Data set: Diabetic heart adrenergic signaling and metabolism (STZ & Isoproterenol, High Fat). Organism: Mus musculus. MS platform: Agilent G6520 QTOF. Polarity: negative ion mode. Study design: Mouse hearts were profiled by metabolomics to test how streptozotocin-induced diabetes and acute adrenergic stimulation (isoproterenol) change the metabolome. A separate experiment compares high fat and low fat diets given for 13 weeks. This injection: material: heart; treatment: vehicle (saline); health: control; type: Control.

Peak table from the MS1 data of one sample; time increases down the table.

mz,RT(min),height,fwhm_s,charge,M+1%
475.279,26.88,8.2e2,13,-,-
171.127,26.91,2.5e3,13,-,-
280.968,26.91,1.4e3,9,-,-
1112.945,26.93,1.2e3,381,-,-
566.250,26.93,8.4e2,8,-,-
448.255,26.93,7.9e2,6,-,-
146.019,26.94,7.9e2,29,-,-
591.270,26.96,3.6e3,9,1,36
399.033,26.96,2.7e3,14,1,29
1125.256,26.96,8.3e2,8,-,-
1123.639,26.98,1.6e3,19,-,-
611.288,26.98,1.4e3,11,1,45
984.091,26.98,1.1e3,10,-,-
194.898,26.99,2.6e3,11,-,-
330.961,26.99,1.7e3,14,-,-
233.031,26.99,8.8e2,20,-,-
380.957,27.01,3.0e3,9,-,-
444.952,27.01,1.3e3,11,-,-
1123.509,27.03,1.8e3,23,-,-
1107.503,27.03,1.1e3,8,-,-
489.262,27.03,1.0e3,7,-,-
430.953,27.06,3.6e3,8,-,-
466.104,27.06,1.8e3,8,-,-
494.949,27.06,1.7e3,9,-,-
1123.384,27.08,1.6e3,21,2,73
885.513,27.08,1.2e3,13,-,-
423.026,27.08,8.9e2,8,-,-
567.263,27.09,2.5e3,10,1,30
199.157,27.09,1.5e3,10,-,-
1123.259,27.09,1.3e3,20,-,-
480.949,27.11,2.5e3,8,-,-
983.966,27.11,1.8e3,56,-,-
544.942,27.11,1.4e3,8,-,-
1085.126,27.13,8.8e2,11,-,-
247.029,27.13,8.2e2,7,-,-
667.289,27.14,3.4e3,13,1,44
116.953,27.14,1.4e3,61,-,-
1123.138,27.14,1.2e3,8,-,-
1123.753,27.14,1.2e3,21,-,-
475.279,27.14,8.1e2,8,-,-
530.943,27.16,1.2e3,8,-,-
489.255,27.16,9.5e2,7,-,-
617.282,27.18,3.0e3,14,1,31
984.221,27.18,1.2e3,6,-,-
522.087,27.21,2.2e3,20,-,-
146.018,27.21,8.7e2,37,-,-
282.236,27.23,1.3e3,15,-,-
383.052,27.23,9.4e2,10,-,-
467.108,27.24,1.9e3,18,-,-
309.157,27.24,1.5e3,12,-,-
210.917,27.24,1.2e3,6,-,-
697.281,27.24,1.0e3,13,-,-
353.181,27.24,9.6e2,10,-,-
998.340,27.24,8.4e2,7,-,-
297.138,27.26,1.2e3,10,-,-
279.149,27.28,1.2e3,5,-,-
639.317,27.28,1.1e3,14,-,-
775.249,27.28,9.9e2,11,-,-
523.082,27.29,1.1e3,18,1,40
669.306,27.29,8.7e2,13,1,39
556.298,27.29,8.6e2,4,-,-
297.134,27.29,8.6e2,14,-,-
775.241,27.29,8.3e2,9,-,-
311.152,27.31,4.1e3,10,-,-
241.203,27.31,2.9e3,11,1,25
603.935,27.31,1.5e3,138,-,-
422.210,27.33,3.3e3,10,1,38
359.099,27.33,2.5e3,13,1,28
259.908,27.33,1.1e3,28,-,-
303.216,27.34,1.9e3,12,-,-
517.119,27.34,9.1e2,10,-,-
628.301,27.34,8.3e2,11,-,-
247.032,27.36,8.7e2,18,-,-
434.271,27.36,7.9e2,18,-,-
543.077,27.38,3.3e3,20,1,54
176.034,27.38,1.3e3,49,-,-
489.261,27.38,9.9e2,35,-,-
569.072,27.38,9.8e2,19,-,-
524.259,27.39,2.0e3,13,-,-
329.234,27.39,1.9e3,17,-,-
337.188,27.39,1.7e3,9,-,-
938.965,27.39,9.6e2,71,-,-
821.532,27.39,8.7e2,15,-,-
260.905,27.39,8.1e2,67,-,-
530.278,27.39,7.9e2,8,-,-
579.053,27.41,2.7e3,18,1,48
427.118,27.41,1.9e3,18,1,33
593.105,27.41,1.5e3,16,1,42
485.063,27.41,1.5e3,16,-,-
305.231,27.41,1.1e3,16,-,-
349.189,27.41,8.6e2,13,-,-
599.293,27.43,1.9e3,11,-,-
307.180,27.43,1.7e3,11,-,-
487.059,27.43,1.4e3,17,1,34
582.051,27.43,9.8e2,13,-,-
463.103,27.43,9.2e2,17,-,-
587.081,27.43,7.9e2,16,-,-
556.301,27.44,1.0e3,13,-,-
765.488,27.44,9.1e2,7,-,-
381.213,27.46,1.0e3,11,-,-
595.102,27.46,1.0e3,18,1,35
425.234,27.46,8.2e2,9,-,-
339.183,27.48,1.9e3,15,1,36
409.218,27.48,1.9e3,12,1,29
600.295,27.48,8.6e2,26,-,-
435.249,27.49,9.2e2,6,-,-
673.455,27.51,7.9e2,19,-,-
269.233,27.52,1.8e3,13,-,-
351.204,27.52,1.1e3,12,-,-
233.030,27.52,9.2e2,18,-,-
487.265,27.52,8.9e2,27,-,-
595.294,27.54,3.7e3,15,1,40
321.192,27.54,1.6e3,11,-,-
430.954,27.54,1.2e3,45,-,-
395.230,27.54,1.1e3,10,-,-
557.433,27.56,1.6e3,47,1,50
289.043,27.56,9.0e2,24,-,-
873.503,27.56,8.1e2,16,-,-
327.214,27.59,9.0e2,36,-,-
715.156,27.61,1.2e3,10,-,-
653.070,27.62,9.0e2,22,1,56
777.260,27.64,1.4e3,18,1,52
210.918,27.64,1.2e3,46,-,-
194.897,27.66,3.4e3,70,-,-
699.290,27.66,1.4e3,12,1,45
519.089,27.67,2.8e3,67,-,-
422.213,27.67,9.8e2,6,-,-
789.957,27.69,8.4e2,30,-,-
749.487,27.69,8.3e2,19,-,-
325.015,27.71,1.1e3,68,-,-
866.539,27.71,8.7e2,8,-,-
247.033,27.72,9.8e2,26,-,-
309.264,27.76,1.8e3,19,1,21
481.158,27.76,9.2e2,12,-,-
395.235,27.77,1.1e3,12,-,-
584.331,27.77,8.9e2,19,-,-
872.511,27.79,2.1e3,55,-,-
485.233,27.79,1.7e3,32,2,70
480.287,27.81,1.3e3,32,-,-
146.019,27.81,8.2e2,29,-,-
479.154,27.82,3.5e3,20,1,38
660.174,27.82,1.2e3,25,-,-
312.893,27.82,1.1e3,25,-,-
306.060,27.82,8.3e2,24,-,-
890.521,27.82,8.2e2,6,-,-
713.159,27.86,4.3e3,22,1,56
844.526,27.86,1.0e3,15,-,-
849.502,27.86,8.5e2,26,-,-
466.107,27.86,7.9e2,16,-,-
832.517,27.87,2.4e3,23,-,-
394.229,27.87,8.1e2,17,-,-
897.533,27.89,1.2e3,28,-,-
847.501,27.91,4.1e3,51,-,-
862.517,27.91,9.4e2,28,-,-
559.448,27.92,1.5e3,52,-,-
859.501,27.92,1.2e3,56,-,-
810.488,27.92,1.1e3,6,-,-
393.223,27.94,3.2e3,25,-,-
808.486,27.94,2.1e3,72,-,-
846.484,27.94,1.3e3,21,-,-
257.912,27.96,1.0e3,4,-,-
195.799,27.96,8.0e2,56,-,-
897.553,27.97,1.5e3,46,-,-
792.523,27.97,1.3e3,30,-,-
873.514,27.97,1.2e3,87,-,-
380.955,27.97,1.0e3,10,-,-
848.502,27.99,2.2e3,53,-,-
780.460,27.99,1.0e3,103,-,-
758.500,28.01,8.2e2,6,-,-
462.244,28.01,8.0e2,25,-,-
330.963,28.01,8.0e2,7,-,-
883.498,28.01,7.9e2,44,1,66
461.731,28.02,1.9e3,31,2,38
198.942,28.02,1.4e3,53,-,-
833.518,28.02,1.4e3,40,-,-
810.479,28.02,1.0e3,34,-,-
197.796,28.02,9.6e2,42,-,-
289.042,28.02,9.6e2,10,-,-
773.123,28.06,2.6e3,32,1,66
577.114,28.06,1.5e3,23,1,53
422.212,28.06,1.3e3,64,-,-
860.506,28.06,1.1e3,72,-,-
926.478,28.06,8.9e2,19,1,34
679.130,28.06,8.2e2,48,-,-
293.166,28.07,9.3e2,6,-,-
380.960,28.07,9.1e2,25,-,-
176.034,28.09,1.1e3,43,-,-
247.030,28.09,8.9e2,8,-,-
259.909,28.09,8.7e2,20,-,-
330.960,28.09,8.0e2,14,-,-
442.112,28.11,1.5e3,8,-,-
233.028,28.11,8.0e2,11,-,-
791.501,28.12,2.4e3,77,-,-
575.093,28.12,1.2e3,30,-,-
327.216,28.12,9.3e2,11,-,-
293.163,28.12,9.3e2,20,-,-
461.233,28.14,3.6e3,32,-,-
445.212,28.14,1.0e3,24,-,-
285.083,28.14,9.1e2,35,-,-
391.269,28.15,2.9e3,72,1,33
